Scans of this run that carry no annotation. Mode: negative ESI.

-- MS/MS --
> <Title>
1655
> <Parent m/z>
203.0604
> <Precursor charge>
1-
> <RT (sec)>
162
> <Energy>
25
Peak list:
114.9383=6, 118.9656=9, 156.9994=7, 158.9974=5, 161.0130=100,
203.0606=20

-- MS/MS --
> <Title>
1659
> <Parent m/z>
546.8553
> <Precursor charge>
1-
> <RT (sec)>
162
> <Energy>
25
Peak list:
76.0648=25, 112.9852=45, 148.1312=27, 214.1633=47, 214.1859=58,
223.1237=28, 250.0595=26, 274.9062=100, 308.2580=31, 342.8908=83,
375.1619=27, 402.3483=26, 410.8793=61, 411.2694=57, 433.2508=34,
519.8568=33

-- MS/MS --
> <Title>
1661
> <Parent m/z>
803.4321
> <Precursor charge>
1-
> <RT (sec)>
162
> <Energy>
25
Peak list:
214.8830=88, 311.0867=43, 418.9892=49, 433.2395=37, 522.2172=39,
657.4644=100

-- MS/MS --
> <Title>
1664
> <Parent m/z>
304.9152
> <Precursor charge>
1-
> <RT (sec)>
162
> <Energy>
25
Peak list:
146.9608=17, 174.9559=100

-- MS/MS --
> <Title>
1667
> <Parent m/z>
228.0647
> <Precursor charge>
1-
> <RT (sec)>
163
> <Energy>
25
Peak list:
78.9581=32, 98.0245=5, 125.8986=7, 131.9840=15, 141.1575=3,
143.9098=11, 159.9795=42, 160.9762=10, 168.0430=100, 182.9551=8,
217.7519=5

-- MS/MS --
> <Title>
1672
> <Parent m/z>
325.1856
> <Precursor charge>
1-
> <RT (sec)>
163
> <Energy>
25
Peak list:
104.9526=3, 144.9037=5, 146.9599=4, 174.9551=11, 188.9313=3,
189.0082=19, 215.2291=5, 301.9098=3, 325.1847=100

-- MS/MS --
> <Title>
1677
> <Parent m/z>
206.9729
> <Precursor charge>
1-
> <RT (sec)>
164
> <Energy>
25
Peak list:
118.9924=13, 162.9826=100, 206.9730=49

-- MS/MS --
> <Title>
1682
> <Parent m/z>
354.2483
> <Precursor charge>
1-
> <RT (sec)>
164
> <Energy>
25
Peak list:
102.9564=24, 110.0842=20, 218.9480=25, 218.9832=100

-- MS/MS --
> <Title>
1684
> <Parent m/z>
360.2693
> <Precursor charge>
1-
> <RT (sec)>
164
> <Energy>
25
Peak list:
139.9699=38, 157.0122=84, 224.9395=100, 322.7173=35

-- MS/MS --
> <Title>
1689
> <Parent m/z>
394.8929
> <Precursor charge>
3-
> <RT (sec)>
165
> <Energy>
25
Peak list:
78.4238=5, 85.9120=4, 107.6574=4, 112.1645=4, 112.9849=6,
146.9383=22, 174.9559=87, 180.9740=4, 190.9285=100, 216.5973=5,
242.9436=26, 258.9197=7, 281.2469=4, 283.2451=33, 304.8480=5,
310.9238=5, 326.8972=4, 327.2348=81, 368.9922=6, 1021.5972=5,
1098.1360=6

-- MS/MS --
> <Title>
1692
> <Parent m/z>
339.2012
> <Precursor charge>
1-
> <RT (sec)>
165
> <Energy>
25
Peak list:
81.1008=3, 112.9851=5, 114.9389=3, 134.9762=5, 150.0743=3,
158.9281=6, 163.1124=10, 271.2285=36, 288.9027=6, 289.8330=4,
339.1976=100

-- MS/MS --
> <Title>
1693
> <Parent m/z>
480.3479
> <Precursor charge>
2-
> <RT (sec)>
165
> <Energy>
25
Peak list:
196.0379=9, 283.2653=100, 378.2852=4, 420.3269=7

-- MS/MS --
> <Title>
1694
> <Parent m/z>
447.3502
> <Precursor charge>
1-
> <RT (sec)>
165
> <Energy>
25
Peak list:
96.9591=3, 112.9851=9, 174.9560=100, 242.9442=27, 252.9445=4

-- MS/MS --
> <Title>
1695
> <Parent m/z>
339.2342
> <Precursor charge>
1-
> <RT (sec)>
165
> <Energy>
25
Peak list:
81.0277=9, 91.8999=9, 114.9374=11, 134.9766=12, 158.9287=13,
163.1122=19, 174.9538=10, 186.9343=11, 202.9654=10, 203.9367=10,
271.2290=100, 288.9035=14, 339.2363=60

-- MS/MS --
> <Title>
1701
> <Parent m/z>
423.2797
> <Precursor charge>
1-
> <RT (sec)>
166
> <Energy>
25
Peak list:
96.9591=2, 147.1231=1, 174.9552=2, 214.1147=2, 214.1345=1,
218.9827=5, 301.9430=1, 402.9916=1, 423.2804=100

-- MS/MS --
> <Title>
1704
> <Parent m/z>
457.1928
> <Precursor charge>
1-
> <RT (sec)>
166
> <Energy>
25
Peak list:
118.9656=4, 146.9604=2, 160.9761=13, 174.9560=20, 206.2502=2,
213.9382=3, 213.9592=4, 252.9156=2, 276.8977=2, 304.9151=5,
411.1849=3, 457.1932=100

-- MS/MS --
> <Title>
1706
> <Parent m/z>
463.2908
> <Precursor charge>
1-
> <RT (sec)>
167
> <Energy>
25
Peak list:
96.9594=13, 111.0325=3, 112.9849=10, 174.9564=27, 190.9286=9,
217.1629=3, 242.9437=11, 326.9103=3, 327.2342=7, 395.2213=11,
419.1400=3, 463.2904=100

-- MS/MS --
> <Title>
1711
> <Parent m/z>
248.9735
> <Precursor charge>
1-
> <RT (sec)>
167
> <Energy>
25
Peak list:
112.9849=100, 180.9116=12, 180.9227=13, 248.9740=81

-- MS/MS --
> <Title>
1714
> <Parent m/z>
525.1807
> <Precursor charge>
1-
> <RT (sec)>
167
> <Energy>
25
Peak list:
88.0842=4, 146.9610=6, 152.0195=4, 160.9774=4, 174.9562=54,
198.7821=5, 252.9161=5, 301.9057=7, 304.9147=17, 320.8849=6,
321.9031=5, 362.9086=5, 457.1935=100, 457.2672=6

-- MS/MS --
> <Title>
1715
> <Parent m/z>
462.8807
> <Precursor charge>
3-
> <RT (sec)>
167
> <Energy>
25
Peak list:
102.3186=12, 112.9851=44, 174.9563=100, 176.4723=13, 190.9283=47,
213.6758=16, 213.6970=31, 242.9454=75, 251.8602=15, 258.9231=15,
310.0962=12, 326.9130=12, 327.2332=28, 394.9710=13, 395.2218=58,
1005.1029=13, 1035.5376=12

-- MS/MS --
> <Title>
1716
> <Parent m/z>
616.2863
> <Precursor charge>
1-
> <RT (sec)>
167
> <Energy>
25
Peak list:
110.9842=6, 112.9852=17, 137.9604=6, 145.9310=6, 196.0382=14,
281.7257=8, 283.2655=62, 480.3116=100, 480.3828=10, 548.2930=24

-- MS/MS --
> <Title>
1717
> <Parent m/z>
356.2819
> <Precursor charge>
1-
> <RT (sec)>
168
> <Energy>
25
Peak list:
112.9849=35, 158.9780=23, 174.9556=100, 248.9052=19, 288.9383=56

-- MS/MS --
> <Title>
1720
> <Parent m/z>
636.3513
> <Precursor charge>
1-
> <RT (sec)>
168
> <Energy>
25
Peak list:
112.9852=100, 118.0618=15, 135.2001=15, 217.3598=18, 300.2592=16

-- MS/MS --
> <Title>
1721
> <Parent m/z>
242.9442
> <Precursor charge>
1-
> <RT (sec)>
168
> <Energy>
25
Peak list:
146.9608=26, 174.9560=100

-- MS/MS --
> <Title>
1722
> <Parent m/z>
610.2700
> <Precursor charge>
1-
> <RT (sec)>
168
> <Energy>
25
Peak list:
85.9619=13, 174.9566=12, 213.7791=36, 223.9659=15, 279.9905=17,
287.8592=11, 298.0036=48, 403.1989=13, 564.2627=100

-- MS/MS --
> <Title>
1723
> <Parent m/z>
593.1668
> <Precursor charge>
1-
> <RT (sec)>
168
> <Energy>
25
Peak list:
75.0902=7, 86.0509=7, 101.0595=8, 107.8712=6, 174.9564=66,
252.9149=9, 304.9150=31, 320.8969=8, 457.1933=100, 548.0069=7,
571.6641=8

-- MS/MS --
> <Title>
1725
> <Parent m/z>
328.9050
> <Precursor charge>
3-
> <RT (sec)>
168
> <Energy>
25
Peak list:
90.9326=26, 141.0758=9, 142.4743=9, 146.9227=44, 146.9614=10,
152.6489=8, 174.9557=83, 192.9289=33, 197.0611=80, 209.3035=8,
241.0512=100, 282.8562=15, 283.2651=10, 285.0419=77, 456.1621=8

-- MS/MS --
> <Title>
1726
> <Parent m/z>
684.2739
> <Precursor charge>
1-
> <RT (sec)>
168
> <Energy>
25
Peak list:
112.9851=25, 174.9565=10, 245.1416=8, 260.1442=9, 283.2652=53,
480.3104=100, 548.2923=38, 561.8461=8

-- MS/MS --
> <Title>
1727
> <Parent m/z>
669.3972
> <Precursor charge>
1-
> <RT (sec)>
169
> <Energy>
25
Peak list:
112.9853=15, 130.0332=14, 146.0817=16, 277.1244=100, 375.9071=12,
383.1811=11, 409.2757=12, 468.2970=15, 669.3972=44

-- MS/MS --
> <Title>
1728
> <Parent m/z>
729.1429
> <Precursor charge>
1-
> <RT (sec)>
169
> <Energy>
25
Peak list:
78.0810=25, 112.9849=54, 174.9558=100, 217.9113=41, 304.9168=77,
341.8063=33, 457.1903=85

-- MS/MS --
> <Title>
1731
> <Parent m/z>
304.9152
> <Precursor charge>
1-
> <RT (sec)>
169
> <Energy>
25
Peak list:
146.9608=16, 174.9560=100, 304.9151=4

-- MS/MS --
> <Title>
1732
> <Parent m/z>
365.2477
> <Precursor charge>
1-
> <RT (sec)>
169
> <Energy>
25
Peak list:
83.0985=37, 110.9499=35, 112.9851=38, 160.9760=78, 166.9244=59,
174.9563=100, 215.2471=72, 223.9839=30, 229.9133=38, 297.2440=43

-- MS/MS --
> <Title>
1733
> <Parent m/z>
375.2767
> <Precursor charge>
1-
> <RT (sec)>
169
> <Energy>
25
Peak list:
102.9562=100, 112.9855=17, 173.8360=14, 174.9565=20, 210.1875=14,
216.8607=20, 238.8730=28, 291.0948=39, 331.1093=19, 359.1557=51

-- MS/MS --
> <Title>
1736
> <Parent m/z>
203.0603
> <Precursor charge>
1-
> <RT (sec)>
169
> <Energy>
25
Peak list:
114.9380=7, 118.9656=9, 156.9992=6, 158.9972=4, 161.0130=100,
203.0604=22

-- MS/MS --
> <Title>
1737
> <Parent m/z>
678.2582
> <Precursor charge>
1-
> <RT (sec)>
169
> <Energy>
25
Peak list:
112.9853=10, 135.8828=8, 174.9561=26, 176.1920=8, 215.8018=11,
236.9485=8, 298.0034=13, 325.9982=24, 348.2113=8, 384.3002=8,
426.3450=8, 468.0163=8, 564.2652=100

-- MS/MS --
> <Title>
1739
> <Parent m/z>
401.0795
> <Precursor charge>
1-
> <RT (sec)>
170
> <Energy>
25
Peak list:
112.9848=78, 174.9554=14, 180.9743=9, 248.9086=24, 264.8759=10,
264.9396=23, 313.1000=46, 331.1102=100, 333.0038=9, 357.0891=65,
357.1747=8

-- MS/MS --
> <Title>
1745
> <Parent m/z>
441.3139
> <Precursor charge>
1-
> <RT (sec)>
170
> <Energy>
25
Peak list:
75.0704=4, 83.8680=3, 112.9849=9, 146.9606=6, 174.9560=100,
203.0821=13, 213.9620=11, 304.9149=82, 312.2570=12, 326.9294=4,
441.3155=32

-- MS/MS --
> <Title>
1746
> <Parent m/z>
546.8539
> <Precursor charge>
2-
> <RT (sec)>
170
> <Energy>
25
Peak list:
100.2342=25, 134.5432=27, 139.0823=26, 174.9564=33, 175.2517=27,
177.6097=28, 189.0866=29, 219.0297=26, 274.9048=100, 277.1700=31,
342.8928=78, 369.0504=30, 405.9595=31, 507.6858=31, 1035.2804=31

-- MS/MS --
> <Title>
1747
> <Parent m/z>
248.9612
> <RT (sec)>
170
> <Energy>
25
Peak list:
112.9850=100, 180.9119=14, 180.9229=13

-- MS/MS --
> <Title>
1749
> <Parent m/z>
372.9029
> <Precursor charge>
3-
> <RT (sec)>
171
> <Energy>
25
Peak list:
174.9560=82, 304.9149=100

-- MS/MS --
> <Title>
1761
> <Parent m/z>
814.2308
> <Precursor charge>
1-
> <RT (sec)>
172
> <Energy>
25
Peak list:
112.9851=100, 116.0299=43, 131.1462=50, 174.9563=71, 217.9039=69,
304.9366=75, 345.7728=69, 372.9270=60, 413.2258=60, 564.2649=99,
632.2540=76

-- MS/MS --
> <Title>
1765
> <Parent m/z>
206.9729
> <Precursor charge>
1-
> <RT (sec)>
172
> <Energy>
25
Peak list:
118.9924=13, 162.9826=100, 206.9729=49

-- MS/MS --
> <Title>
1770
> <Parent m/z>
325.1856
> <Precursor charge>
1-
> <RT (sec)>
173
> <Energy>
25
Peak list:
81.9435=1, 108.9230=1, 144.9421=2, 146.9603=3, 174.9556=6,
188.9485=2, 189.0082=14, 238.8994=2, 256.9135=3, 266.8918=2,
279.8581=3, 282.8838=2, 296.8674=2, 325.1851=100

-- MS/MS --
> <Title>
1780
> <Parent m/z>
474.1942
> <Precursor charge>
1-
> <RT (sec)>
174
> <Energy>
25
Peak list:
103.9198=13, 146.9750=15, 190.9648=100, 270.8967=6, 313.1864=18,
338.8816=12, 357.1744=53, 401.1657=34, 474.1956=24

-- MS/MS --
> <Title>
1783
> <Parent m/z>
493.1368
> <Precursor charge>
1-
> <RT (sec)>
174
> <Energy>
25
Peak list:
112.9850=5, 113.0372=4, 158.9779=5, 174.9559=75, 217.9008=4,
242.9452=4, 246.1401=4, 264.8537=3, 278.9174=8, 288.9371=47,
289.9413=5, 357.1610=100, 381.9651=4, 405.3091=3, 447.2387=5,
465.2500=4

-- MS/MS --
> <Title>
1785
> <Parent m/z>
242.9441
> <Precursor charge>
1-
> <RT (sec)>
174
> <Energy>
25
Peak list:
146.9608=27, 174.9559=100

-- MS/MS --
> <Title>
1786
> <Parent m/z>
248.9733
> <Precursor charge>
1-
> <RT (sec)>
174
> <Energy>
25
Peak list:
112.9849=100, 180.9118=13, 180.9227=11, 248.9740=41

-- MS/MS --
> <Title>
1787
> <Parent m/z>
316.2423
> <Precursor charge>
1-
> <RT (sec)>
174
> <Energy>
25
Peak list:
112.9850=100, 180.9123=5, 180.9232=4, 180.9733=9, 248.9066=19

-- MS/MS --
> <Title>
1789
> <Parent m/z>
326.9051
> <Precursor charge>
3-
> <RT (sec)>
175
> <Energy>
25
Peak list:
81.0102=3, 102.9482=8, 112.9852=8, 146.9383=69, 146.9596=4,
174.9559=100, 186.2486=3, 190.9287=66, 229.1968=4, 242.9440=8,
259.0182=3, 283.2448=20, 298.8543=3, 308.8925=9, 316.6350=3

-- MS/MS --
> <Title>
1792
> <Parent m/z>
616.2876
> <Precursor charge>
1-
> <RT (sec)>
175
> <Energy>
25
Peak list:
112.9851=15, 174.9555=9, 196.0380=15, 283.2655=61, 357.9837=5,
480.3120=100, 487.1225=7, 548.2904=23

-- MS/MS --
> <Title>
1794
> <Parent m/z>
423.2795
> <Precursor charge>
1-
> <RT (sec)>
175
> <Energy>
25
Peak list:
174.9562=13, 195.9796=6, 217.9051=9, 218.9523=6, 218.9832=23,
286.9390=9, 308.8924=18, 326.9041=11, 423.2817=100

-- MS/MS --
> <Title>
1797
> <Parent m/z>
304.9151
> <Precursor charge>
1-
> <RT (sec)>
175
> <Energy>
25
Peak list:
146.9608=16, 174.9559=100, 304.9156=3

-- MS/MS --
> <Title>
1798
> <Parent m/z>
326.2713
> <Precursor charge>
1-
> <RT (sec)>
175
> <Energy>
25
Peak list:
112.9852=15, 121.8868=9, 145.9424=10, 146.9384=91, 146.9603=18,
174.9561=100, 189.9318=20, 190.9286=45, 217.0469=12, 248.0397=10,
258.0132=27

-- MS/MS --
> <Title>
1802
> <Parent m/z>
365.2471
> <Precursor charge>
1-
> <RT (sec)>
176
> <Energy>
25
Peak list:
109.9715=17, 152.8269=18, 160.9755=88, 174.9565=100, 189.0083=20,
214.9451=26, 214.9667=42, 235.9268=43, 297.2457=34, 321.2933=54

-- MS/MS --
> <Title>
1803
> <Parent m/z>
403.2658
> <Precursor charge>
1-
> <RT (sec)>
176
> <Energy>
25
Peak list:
110.9423=4, 112.9852=7, 123.8941=3, 154.9324=11, 174.9559=10,
198.9223=13, 216.1123=5, 403.2656=100

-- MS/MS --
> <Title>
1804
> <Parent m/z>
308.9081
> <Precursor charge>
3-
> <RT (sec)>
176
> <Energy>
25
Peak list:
104.9532=19, 112.9854=6, 146.9605=11, 164.3754=5, 172.9403=12,
174.9561=94, 178.9489=100, 178.9773=11, 194.9043=5, 197.1722=5,
215.9032=9, 216.8159=5, 217.0264=5, 240.9324=10, 262.8969=5,
262.9277=21, 308.9071=20, 404.6283=5, 578.0723=6, 688.5964=7

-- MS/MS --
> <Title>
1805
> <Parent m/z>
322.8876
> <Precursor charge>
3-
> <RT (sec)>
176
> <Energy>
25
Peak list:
88.7231=4, 106.9276=13, 112.2926=4, 112.9854=4, 130.2012=4,
132.3630=5, 146.9606=6, 174.9561=73, 186.9294=39, 186.9395=29,
192.8972=4, 220.8919=4, 232.8930=7, 237.7341=5, 254.8654=9,
254.9247=100, 255.2338=36, 386.6592=4, 563.5497=4, 570.0656=5,
776.3098=5

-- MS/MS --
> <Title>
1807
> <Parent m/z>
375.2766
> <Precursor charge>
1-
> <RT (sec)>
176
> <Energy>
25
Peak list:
90.9328=18, 97.0789=15, 102.9562=57, 112.9858=15, 143.1487=15,
174.9560=52, 217.0352=17, 287.1223=18, 291.0930=77, 306.9153=21,
307.2292=26, 331.1087=23, 359.1547=100

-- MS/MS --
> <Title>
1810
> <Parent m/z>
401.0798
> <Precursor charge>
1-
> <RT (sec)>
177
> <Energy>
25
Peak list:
96.9591=8, 112.9850=77, 174.9560=13, 180.9725=10, 248.9049=17,
264.8768=6, 264.9378=11, 313.1009=35, 313.1836=16, 331.1104=100,
333.0009=10, 357.0891=66, 357.1751=13

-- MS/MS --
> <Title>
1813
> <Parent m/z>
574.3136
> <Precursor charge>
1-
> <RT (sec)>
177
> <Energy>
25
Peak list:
108.0751=7, 112.9851=10, 174.9557=10, 196.0378=10, 236.9533=7,
286.9438=7, 309.2811=100, 410.8586=7, 506.3265=52

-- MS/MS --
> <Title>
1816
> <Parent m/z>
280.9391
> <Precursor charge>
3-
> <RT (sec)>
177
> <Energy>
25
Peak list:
91.3951=8, 112.9849=14, 125.7431=8, 144.1312=8, 212.9332=79,
216.9223=24, 234.9337=100, 280.9395=23

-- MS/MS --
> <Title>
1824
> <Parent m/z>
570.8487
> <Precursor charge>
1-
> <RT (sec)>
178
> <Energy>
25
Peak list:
112.9846=6, 174.9556=30, 179.1524=5, 214.0308=12, 304.9153=100,
434.8751=41

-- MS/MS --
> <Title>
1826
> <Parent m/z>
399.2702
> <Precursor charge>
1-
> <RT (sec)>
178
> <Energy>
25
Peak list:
112.9849=14, 132.9795=8, 174.9564=19, 213.8960=26, 218.9488=9,
262.9387=100, 301.9068=16, 312.7217=8, 321.2917=39, 338.8558=7,
353.2851=14, 355.1594=13, 365.2825=65

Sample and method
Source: Homo sapiens
Acquired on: ABI Sciex 6600 TripleTOF
Study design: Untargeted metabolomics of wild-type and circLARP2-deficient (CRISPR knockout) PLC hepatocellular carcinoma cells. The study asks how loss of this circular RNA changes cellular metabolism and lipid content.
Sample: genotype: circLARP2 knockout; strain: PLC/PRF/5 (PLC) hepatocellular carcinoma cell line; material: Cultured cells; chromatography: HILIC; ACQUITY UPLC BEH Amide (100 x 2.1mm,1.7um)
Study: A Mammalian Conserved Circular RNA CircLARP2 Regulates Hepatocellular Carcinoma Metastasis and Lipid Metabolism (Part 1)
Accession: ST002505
